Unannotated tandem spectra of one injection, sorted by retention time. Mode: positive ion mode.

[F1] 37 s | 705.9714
[84.9587,9.4];[86.9074,9.6];[280.8818,5.6];[420.8864,5.6];[465.8980,6.7];[584.9421,8.2];[592.8251,8.2];[601.9955,6.4];[603.0302,9.4];[622.0361,12.0];[640.6861,6.1];[644.0128,100.0];[644.8287,6.7];[644.9562,5.8];[645.0093,8.8];[645.0289,12.3];[646.2660,4.7];[657.9843,5.8];[685.9660,5.8];[705.9780,58.5]

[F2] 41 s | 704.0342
[80.9474,7.2];[316.1467,5.6];[331.0064,6.1];[393.9785,4.7];[440.0226,7.8];[455.9886,7.8];[486.8468,5.3];[559.0646,4.7];[562.0083,5.3];[581.0948,5.3];[582.0383,5.6];[586.7845,4.7];[602.0176,19.4];[612.8698,6.4];[643.9090,5.8];[643.9457,15.0];[644.0107,100.0];[645.0123,17.5];[646.0128,5.8];[647.0147,5.0];[678.0110,6.7];[685.9815,8.1]

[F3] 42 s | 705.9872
[86.0962,6.8];[125.9884,3.3];[250.9701,3.9];[274.9321,5.3];[307.9088,4.5];[335.0283,4.3];[339.2052,4.1];[352.9432,3.3];[370.9492,5.1];[436.0234,3.7];[437.9576,3.5];[468.7812,4.3];[490.6544,3.5];[518.0084,3.7];[526.9731,3.5];[536.8414,4.5];[562.0204,5.9];[601.9497,4.5];[602.0423,10.8];[603.0412,3.5];[617.1718,3.9];[622.0232,3.7];[632.5133,3.3];[644.0175,100.0];[644.8823,4.5];[644.9319,4.3];[644.9750,4.3];[645.0230,25.0];[657.7279,4.3];[677.9861,4.5]

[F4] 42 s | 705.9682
[169.0154,9.2];[248.9377,4.9];[290.9827,6.2];[333.9475,6.5];[371.9689,8.2];[373.9586,7.9];[435.9748,5.4];[443.2234,8.4];[518.0076,9.5];[529.7736,7.1];[560.0909,4.6];[574.8234,7.3];[578.2834,7.3];[579.8348,6.0];[582.0085,6.5];[583.9592,5.7];[589.8433,8.2];[602.0167,17.9];[603.0296,8.7];[615.7285,4.3];[622.0330,7.1];[644.0043,100.0];[645.0188,4.3];[646.0327,12.2];[656.0684,5.7];[684.0019,4.9]

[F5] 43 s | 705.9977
[86.0933,7.4];[88.1137,6.1];[245.9407,5.6];[248.9457,5.1];[267.9436,7.9];[295.0120,7.7];[316.9478,6.1];[331.9489,8.9];[352.9461,7.1];[373.9594,5.6];[374.9680,10.5];[410.0287,6.9];[453.9251,9.4];[495.0605,4.8];[499.9920,6.1];[509.9487,7.9];[529.9437,5.9];[552.3533,5.6];[577.9739,5.9];[582.0156,5.4];[602.0254,26.5];[603.0092,4.8];[607.8931,5.1];[611.6163,4.6];[622.0173,7.7];[644.0070,100.0];[645.0121,24.5];[645.0718,6.1];[647.0112,7.7];[648.6885,4.3];[655.9840,6.9];[659.9828,10.7];[685.9962,6.6]

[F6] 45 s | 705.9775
[83.0227,4.3];[84.9096,3.9];[86.0965,5.1];[86.9053,4.3];[210.9118,5.9];[227.0079,5.5];[246.9162,4.3];[272.9385,4.3];[329.9646,5.3];[351.9543,4.1];[393.1841,5.5];[402.9636,6.1];[435.9904,5.9];[440.7008,3.3];[446.8275,3.5];[454.7029,3.5];[516.7300,5.1];[518.0134,5.5];[518.7194,3.3];[561.7435,5.9];[562.0313,4.1];[576.2231,6.3];[597.8560,3.1];[601.8839,3.3];[602.0223,18.4];[603.0155,6.1];[622.0204,5.5];[644.0143,100.0];[645.0220,12.9];[645.7584,4.1];[646.0087,3.3];[647.0067,3.1];[661.6636,3.5];[705.9755,47.5]

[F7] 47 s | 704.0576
[254.9220,5.4];[374.8814,7.0];[410.0159,8.2];[442.8003,8.5];[445.7865,6.0];[458.8392,6.0];[462.2746,6.0];[471.1680,6.3];[474.9075,7.3];[491.3533,7.0];[550.7416,5.1];[572.7802,6.3];[582.0184,10.1];[583.0277,5.1];[593.6620,7.0];[602.0289,22.2];[614.9440,6.6];[644.0101,100.0];[645.0120,32.9];[660.9830,5.1];[662.7844,5.7];[685.9943,13.9];[693.9321,6.3]

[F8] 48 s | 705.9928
[170.9636,3.5];[186.9572,3.2];[248.9759,3.9];[413.7816,3.2];[421.2049,3.7];[434.2986,3.5];[488.7784,3.0];[518.0075,3.4];[538.0028,5.9];[542.7512,3.2];[569.7158,3.2];[577.9199,3.0];[592.9036,3.0];[602.0184,11.1];[610.3652,4.0];[617.3080,3.7];[642.7529,4.2];[643.9015,3.2];[644.0082,100.0];[644.7188,4.2];[645.0183,24.8];[645.8341,3.2];[646.0139,3.0];[646.7107,3.5];[647.2737,2.7];[647.7010,3.0];[659.9527,4.4];[667.7986,4.2];[685.9784,3.7]

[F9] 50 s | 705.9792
[84.9088,5.6];[84.9598,4.6];[191.9557,6.6];[204.9671,3.6];[229.9245,3.6];[245.9182,5.6];[288.9640,4.4];[289.9988,7.0];[440.7843,4.2];[469.9274,4.4];[476.9159,3.2];[489.7892,3.6];[490.8820,4.0];[491.2695,5.2];[494.8996,3.6];[520.0149,6.0];[538.0055,4.0];[554.7732,4.8];[582.0283,7.8];[602.0355,20.1];[603.0264,5.6];[606.9885,3.2];[622.0391,5.6];[625.7208,3.6];[643.9379,9.4];[644.0126,100.0];[645.0124,13.7];[646.0249,3.6];[666.0695,5.0];[682.8034,3.8];[698.0004,4.0];[705.9816,64.2]

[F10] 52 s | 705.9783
[82.9468,3.8];[84.9395,4.8];[229.1355,4.0];[245.9770,7.2];[254.9302,4.4];[310.9888,5.0];[354.9188,5.0];[369.8648,6.4];[392.9602,3.6];[455.4655,3.2];[464.9095,3.6];[469.8346,4.4];[496.7016,5.6];[518.0084,5.8];[520.0032,4.0];[558.8659,4.4];[575.9447,3.6];[581.9960,3.4];[602.0247,17.8];[602.8436,3.4];[604.0191,3.8];[612.8174,3.6];[634.7358,6.6];[637.1732,3.6];[641.0145,4.8];[644.0139,100.0];[644.9521,5.8];[645.0190,24.2];[645.9616,3.4];[646.0032,5.0];[657.9885,3.8];[663.2910,3.2];[677.9934,3.4];[685.9808,4.6];[705.9842,39.5]

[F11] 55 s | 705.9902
[83.0279,5.5];[87.0910,7.1];[204.9781,4.1];[220.9733,4.3];[270.9677,3.9];[398.0279,8.2];[411.2030,7.1];[442.1920,5.9];[443.1353,3.3];[499.9896,4.1];[509.9654,4.1];[538.7632,6.3];[539.8296,3.3];[562.0131,6.3];[570.0344,5.9];[582.0073,7.6];[602.0190,3.5];[602.8564,3.9];[620.8890,3.5];[638.6273,5.5];[643.8495,3.3];[644.0110,100.0];[645.0165,26.7];[645.2182,3.7];[646.0110,6.1];[646.4821,4.5]

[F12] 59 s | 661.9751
[244.9216,5.6];[379.0344,5.6];[418.8642,8.6];[432.8623,6.6];[501.3438,8.0];[529.2695,10.0];[540.0023,7.0];[581.7947,6.3];[592.0017,5.3];[602.0214,7.0];[622.0427,14.3];[637.6968,8.0];[659.9842,100.0]

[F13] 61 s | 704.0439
[84.0802,4.8];[84.9407,2.8];[84.9596,3.3];[136.9322,2.9];[263.9463,4.3];[289.9426,3.2];[371.9606,2.5];[393.9564,2.3];[432.8239,5.2];[473.8161,3.1];[481.0255,2.9];[516.6277,2.5];[518.0034,3.2];[534.9362,2.7];[540.0044,2.5];[540.9995,3.6];[544.8630,2.9];[581.7148,2.8];[582.0224,3.9];[602.0215,7.7];[602.9985,2.9];[629.3776,3.6];[636.8858,3.6];[638.7081,2.5];[644.0123,100.0];[644.9575,4.7];[645.0199,19.1];[645.9661,3.3];[646.0334,3.3];[646.9992,2.9];[650.8850,2.5];[685.9576,4.8]

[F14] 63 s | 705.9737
[80.9543,3.2];[147.9543,3.5];[165.0007,3.2];[242.9267,2.3];[268.9880,3.4];[324.9511,5.7];[349.9666,2.8];[392.9525,3.7];[423.3648,3.5];[457.8956,3.5];[468.6854,2.6];[496.9751,3.2];[519.7773,2.3];[538.0040,2.9];[568.7790,3.2];[570.7988,2.3];[582.4354,4.7];[583.0236,3.2];[585.0156,3.1];[602.0109,11.9];[602.0632,2.3];[611.0936,3.2];[615.9780,2.8];[638.1044,2.5];[643.7599,3.4];[643.8492,2.9];[644.0132,100.0];[644.9581,2.3];[645.0245,10.3];[645.8920,2.8];[646.0145,2.8];[648.7597,2.3];[685.9871,2.5];[691.0093,5.3];[705.9823,42.4]

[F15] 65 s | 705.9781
[82.9440,4.4];[244.9240,3.6];[263.9510,4.4];[274.9265,6.9];[300.9895,4.0];[336.9442,4.2];[366.8333,4.0];[370.8062,4.8];[381.7334,5.1];[393.9592,4.4];[406.9839,6.3];[422.8734,3.2];[517.9805,3.4];[538.8320,5.1];[580.9494,3.8];[582.0267,4.6];[583.0318,4.0];[602.0265,7.9];[609.9777,3.8];[617.9662,3.6];[622.0450,3.6];[623.0377,4.8];[632.4844,5.3];[643.9178,8.7];[644.0076,100.0];[645.0173,8.5];[646.0152,4.4];[654.4898,6.1];[659.2727,4.6];[684.9390,3.4];[685.9937,4.2];[693.0318,3.4];[705.9788,77.1]

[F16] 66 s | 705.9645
[86.0948,3.1];[88.1111,5.0];[142.9431,6.0];[224.0062,7.9];[289.9445,3.5];[316.9492,3.9];[331.9485,3.1];[373.9700,4.9];[396.0794,2.8];[412.9713,3.6];[415.9301,3.6];[422.9226,3.0];[434.9368,4.7];[446.8324,3.5];[456.9833,4.4];[529.7426,2.7];[555.9470,2.5];[576.7173,3.0];[595.0355,5.2];[602.0028,6.1];[603.0117,3.1];[617.9833,2.8];[623.8232,3.5];[635.4482,3.0];[635.9479,3.5];[641.0151,4.4];[642.8477,3.0];[643.9319,4.1];[644.0104,100.0];[645.0178,11.7];[646.0195,8.2];[647.0198,3.1];[650.7679,3.6];[676.9153,3.0];[685.9943,6.9];[686.9651,2.8]

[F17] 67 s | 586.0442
[75.0233,12.2];[212.9182,6.1];[273.0133,5.5];[288.9487,10.7];[308.9371,7.3];[311.9518,5.5];[318.9951,5.2];[331.9476,12.2];[332.9366,8.0];[352.9344,4.9];[368.8869,6.1];[384.1292,7.0];[466.8107,6.4];[468.8175,5.8];[470.8347,6.1];[477.0033,5.8];[485.3325,10.1];[502.7465,5.5];[524.7637,5.8];[538.7570,6.1];[558.0132,8.3];[586.0488,100.0]

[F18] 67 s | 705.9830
[187.9423,5.4];[245.9957,7.8];[287.9474,6.5];[331.9471,8.2];[332.9288,5.8];[446.3143,9.2];[494.8237,6.5];[519.9969,8.5];[521.9916,6.8];[554.7496,7.1];[581.8628,10.2];[602.0119,32.6];[621.9769,7.1];[622.0147,8.2];[643.9431,7.1];[644.0095,100.0];[645.0234,35.7];[645.9756,5.4];[665.9604,8.8];[685.9747,7.8];[705.9743,22.4]

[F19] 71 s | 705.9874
[86.0965,9.4];[158.9597,5.2];[200.1037,7.4];[269.9334,5.8];[309.9618,5.8];[352.0104,8.1];[364.8517,6.8];[371.9676,6.1];[391.9753,5.2];[404.9044,8.7];[425.0058,8.4];[456.9474,8.1];[457.0071,10.0];[476.9696,5.5];[538.0037,7.4];[562.0096,7.1];[581.9568,6.5];[590.8635,5.8];[599.7750,5.2];[601.8306,14.9];[602.0265,20.7];[636.7958,8.4];[643.9023,6.8];[644.0115,100.0];[645.0219,36.9];[665.9774,6.8];[685.9700,10.7];[690.0084,5.8]

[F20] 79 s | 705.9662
[83.0191,6.2];[158.9457,5.9];[204.9741,6.7];[290.9866,7.0];[328.8170,6.2];[353.3193,8.2];[361.8176,5.3];[413.9848,8.5];[417.0214,4.7];[455.9003,7.0];[455.9800,4.7];[457.9396,11.4];[461.2825,7.9];[479.9813,8.5];[489.7469,5.6];[532.9170,6.5];[579.0424,5.3];[599.9633,5.3];[602.0295,12.3];[621.1389,4.7];[622.0179,7.6];[644.0112,100.0];[645.0228,20.5];[645.9482,5.0];[646.0139,12.3];[655.9796,5.6];[664.2070,5.0];[705.9764,63.6]

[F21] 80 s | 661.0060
[365.1268,89.8];[386.8203,44.9];[407.9279,100.0];[435.0293,40.8];[437.2826,49.0];[469.7335,40.8];[552.7125,53.1];[563.7237,49.0];[568.7497,36.7];[613.9163,46.9]

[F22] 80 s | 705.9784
[86.0953,6.9];[125.9912,7.8];[164.9563,6.2];[308.7040,6.9];[359.6552,5.9];[415.9493,6.2];[471.0465,7.5];[499.8936,10.6];[522.0045,5.0];[540.8782,5.6];[546.9243,7.5];[555.0359,6.2];[582.0214,6.9];[602.0171,6.2];[622.0378,7.2];[622.8793,5.0];[643.7628,7.5];[643.9551,20.0];[644.0094,100.0];[645.0164,23.4];[645.1127,5.6];[648.8599,6.9];[677.9921,9.7]

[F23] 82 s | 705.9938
[238.8729,4.0];[270.9262,3.8];[316.9438,4.6];[349.7614,4.2];[429.8415,6.8];[433.9155,5.2];[455.9895,4.8];[520.9087,3.6];[535.9409,4.0];[536.0852,3.6];[544.2546,4.2];[577.2756,4.2];[582.0325,6.8];[582.8329,4.8];[597.9476,3.6];[602.0238,17.2];[603.0989,4.8];[604.0034,3.6];[622.0194,3.6];[643.8811,4.2];[644.0131,100.0];[645.0174,8.8];[646.0150,10.4];[648.7882,4.0];[657.9885,4.2];[659.1603,3.4];[685.9897,10.4];[695.7610,4.2]

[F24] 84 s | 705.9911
[84.0811,5.9];[345.9516,10.7];[365.0925,9.3];[415.9645,5.3];[421.0774,4.8];[434.9667,9.1];[435.9860,7.2];[447.8487,4.8];[495.9416,5.6];[507.7088,6.4];[525.7675,4.3];[535.9744,4.8];[543.0104,4.3];[570.2145,7.2];[582.0050,8.0];[584.0161,5.6];[602.0239,22.7];[612.7410,9.1];[622.0332,14.1];[643.8662,4.8];[643.9181,7.7];[644.0093,100.0];[644.1326,5.3];[645.0297,20.3];[660.9834,5.6];[685.9755,13.1];[705.9847,50.9]

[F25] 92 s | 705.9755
[84.0807,3.2];[225.9921,2.8];[246.9849,3.5];[254.9206,4.2];[270.9774,4.9];[287.9472,3.3];[371.9650,8.4];[384.6899,5.3];[456.8446,7.4];[477.9718,4.4];[479.9974,4.2];[498.0031,3.3];[517.9700,3.5];[532.5731,6.3];[540.0068,4.9];[590.7975,3.7];[592.9218,4.6];[596.6661,3.9];[602.0107,4.7];[602.0621,6.3];[608.3849,4.4];[622.0369,6.3];[624.0596,3.5];[640.9541,3.7];[644.0088,100.0];[644.9644,4.4];[645.0179,14.9];[646.0024,3.2];[656.6533,5.8];[667.3324,2.8];[672.6452,3.7];[705.9778,32.8]

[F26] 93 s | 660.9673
[284.7996,66.7];[330.8625,66.7];[352.8680,63.6];[492.4406,100.0];[558.7603,57.6];[605.3037,69.7];[638.0219,100.0];[658.7117,51.5]

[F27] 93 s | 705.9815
[84.0793,10.8];[134.0780,3.9];[274.9312,3.4];[292.8727,5.2];[351.0081,4.7];[394.8538,4.7];[413.9751,5.6];[415.9720,5.2];[435.9802,7.7];[476.9856,3.9];[488.8937,3.9];[489.1744,6.0];[542.8775,6.5];[559.7352,3.4];[569.9736,3.7];[573.9775,3.4];[583.0255,4.3];[597.7935,5.2];[601.9357,4.1];[602.0349,12.7];[603.0239,7.1];[617.8989,4.1];[618.1495,3.4];[618.9789,3.4];[622.0217,8.4];[624.8375,3.9];[643.5062,5.4];[643.8962,9.0];[644.0129,100.0];[645.0081,26.7];[645.0973,6.2];[660.0350,3.7];[704.0195,4.7];[705.9771,48.2]

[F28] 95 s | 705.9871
[86.0974,7.0];[333.9468,4.2];[339.0645,6.2];[354.9898,3.7];[362.0759,6.4];[377.1941,4.4];[436.8567,5.1];[454.7526,4.2];[519.0051,11.9];[576.9597,8.1];[602.0207,12.3];[618.9846,6.4];[639.6735,5.7];[643.8996,5.7];[644.0082,100.0];[645.0121,16.7];[646.0067,5.1];[646.4556,5.1];[676.8080,8.8];[685.9413,4.0];[686.0086,9.3];[705.9780,21.8]

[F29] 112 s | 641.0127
[269.9965,12.9];[290.9957,11.2];[332.9019,11.8];[393.8354,11.2];[487.7923,14.1];[494.0105,10.7];[519.0088,11.2];[561.9992,20.8];[562.9861,13.5];[570.8090,20.2];[581.3161,11.8];[582.0369,12.9];[602.0302,22.5];[618.9761,9.0];[641.0079,100.0]

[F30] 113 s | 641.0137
[163.0056,21.6];[211.9719,39.8];[270.9031,19.3];[312.9208,23.9];[327.9629,19.3];[393.9660,25.0];[394.0135,28.4];[411.2555,25.0];[489.3458,30.7];[502.9092,29.5];[518.9966,22.7];[531.2717,37.5];[540.0104,18.2];[562.0053,65.9];[579.9916,19.3];[598.9785,31.8];[602.0119,33.0];[602.0505,62.5];[622.0045,28.4];[641.0166,100.0]

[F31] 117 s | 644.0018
[168.0225,4.8];[194.9586,3.8];[208.9288,4.8];[283.7765,2.9];[309.9413,5.0];[350.9549,5.3];[352.0293,5.5];[371.9348,4.3];[371.9707,5.7];[413.8943,5.7];[420.8296,4.1];[426.8449,3.3];[441.0695,4.0];[454.8336,3.8];[455.8757,5.9];[477.1196,4.3];[496.9761,2.8];[498.0118,4.8];[502.5246,3.6];[527.1758,2.9];[558.7021,2.8];[564.8020,3.1];[581.1855,2.9];[589.8643,4.6];[597.2720,3.3];[602.0145,5.0];[641.0034,17.7];[641.0916,4.8];[641.4966,11.0];[644.0113,100.0]

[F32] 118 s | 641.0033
[211.9070,44.4];[247.9266,48.6];[285.9502,38.9];[289.9473,34.7];[309.9713,40.3];[332.8423,34.7];[350.8358,44.4];[355.8843,51.4];[411.4777,33.3];[441.1274,36.1];[481.1452,29.2];[498.0030,27.8];[537.9813,27.8];[541.9948,26.4];[582.0184,75.0];[582.1473,31.9];[602.0056,31.9];[602.0452,44.4];[641.0121,100.0]

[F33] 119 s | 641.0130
[190.0255,18.2];[246.8829,24.8];[287.9462,26.4];[373.9630,18.2];[395.9633,17.4];[422.8306,19.8];[431.3447,14.9];[453.9858,14.9];[464.1881,21.5];[469.8272,19.0];[486.6879,19.0];[490.6774,16.5];[546.7617,13.2];[561.9905,14.1];[564.1423,14.1];[583.2537,25.6];[588.6631,15.7];[602.0150,66.1];[603.0127,40.5];[634.8391,13.2];[638.0065,24.8];[641.0093,100.0]

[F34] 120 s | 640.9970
[144.0666,46.2];[210.9612,41.0];[269.9349,53.8];[285.2057,56.4];[288.9380,59.0];[316.8010,53.8];[333.9824,56.4];[399.9806,46.2];[427.9722,51.3];[447.9249,61.5];[455.9864,41.0];[523.0035,41.0];[546.8359,61.5];[565.9902,53.8];[566.8795,48.7];[580.3000,48.7];[582.0097,100.0];[583.0126,51.3];[599.9569,41.0];[602.0177,94.9];[602.0590,74.3]

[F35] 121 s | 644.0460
[140.0714,13.1];[189.9648,8.7];[194.9297,13.7];[221.9349,14.2];[254.9211,13.1];[268.9891,9.8];[269.9972,20.8];[294.8472,13.1];[302.1408,12.0];[319.0498,10.4];[327.9706,10.9];[342.7994,10.4];[394.9550,15.8];[398.9292,9.8];[468.0169,8.7];[504.8976,10.9];[550.7296,8.7];[557.9998,9.3];[568.8956,8.7];[582.0335,15.8];[587.8753,9.3];[601.9719,24.1];[602.0170,100.0];[603.0178,28.4];[604.0603,16.9];[640.9582,26.2];[641.0012,59.0];[641.1873,15.3];[641.5059,44.8];[641.9556,9.8]

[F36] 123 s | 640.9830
[186.9627,36.2];[217.8955,56.9];[246.9353,37.9];[247.9257,41.4];[298.0102,36.2];[311.9464,39.7];[320.9042,37.9];[321.9778,39.7];[332.9527,39.7];[354.9259,34.5];[411.4017,50.0];[424.9892,27.6];[439.9996,51.7];[455.9910,56.9];[500.0825,44.8];[512.8033,34.5];[518.8459,31.0];[572.9354,41.4];[582.0053,39.7];[601.9757,32.8];[602.0353,100.0];[603.0123,44.8]

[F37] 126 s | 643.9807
[184.9196,25.0];[193.9601,30.2];[203.9841,31.2];[210.9166,25.0];[233.0391,38.5];[245.9305,33.3];[265.9479,29.2];[269.9388,38.5];[316.9336,32.3];[333.9570,25.0];[367.9836,26.0];[445.1948,43.7];[456.9937,26.0];[459.1151,24.0];[502.9965,20.8];[509.0572,28.1];[550.8251,18.8];[562.0129,24.0];[562.8889,19.8];[563.0057,21.9];[602.0158,57.3];[603.0529,33.3];[628.7935,17.7];[641.0096,100.0]

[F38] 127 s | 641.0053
[148.0398,33.3];[167.0172,17.6];[192.9785,22.2];[214.9930,30.6];[225.1118,15.7];[266.8766,20.4];[287.9419,23.1];[289.9430,24.1];[328.0012,25.9];[340.9564,14.8];[354.8365,22.2];[364.8005,23.1];[387.8022,28.7];[425.1277,14.8];[439.9867,14.8];[460.9518,14.8];[520.9969,15.7];[522.8049,17.6];[528.0499,14.8];[548.9482,21.3];[561.6885,20.4];[562.3481,16.7];[564.9436,21.3];[589.5255,25.9];[602.0215,100.0];[613.7197,19.4];[623.7552,16.7];[641.0145,33.3]

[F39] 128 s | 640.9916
[108.0928,46.1];[165.9446,22.5];[272.9345,24.7];[295.9749,24.7];[346.8242,19.1];[374.9459,25.9];[384.8333,36.0];[384.9576,19.1];[411.9200,20.2];[426.8183,19.1];[432.9083,18.0];[513.9836,24.7];[520.0041,27.0];[537.7955,31.5];[577.9603,19.1];[580.9703,29.2];[602.0195,66.3];[603.0211,24.7];[609.9349,21.4];[619.9650,28.1];[637.9430,29.2];[640.9980,100.0]

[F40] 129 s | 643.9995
[121.0394,7.6];[250.9364,6.9];[268.9232,8.8];[274.9227,8.8];[292.9261,10.1];[318.9913,8.8];[357.2323,6.0];[436.8462,6.9];[450.8653,6.6];[459.9915,8.5];[503.8476,6.9];[504.8996,5.0];[510.0648,6.9];[517.3203,7.9];[520.9724,8.2];[522.1349,9.1];[527.1273,5.4];[540.9837,5.4];[543.9581,7.9];[551.9407,7.9];[562.0167,8.8];[566.1248,6.9];[571.1727,9.8];[602.0215,13.6];[612.7875,7.9];[619.2590,6.3];[619.9656,5.0];[637.9633,7.6];[638.9936,6.0];[639.3289,5.4];[641.0027,100.0];[641.5204,12.9]

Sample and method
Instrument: maXis
Study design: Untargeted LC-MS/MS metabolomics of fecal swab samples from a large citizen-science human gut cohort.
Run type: blank
Dataset: AmericanGut3K dataset
Accession: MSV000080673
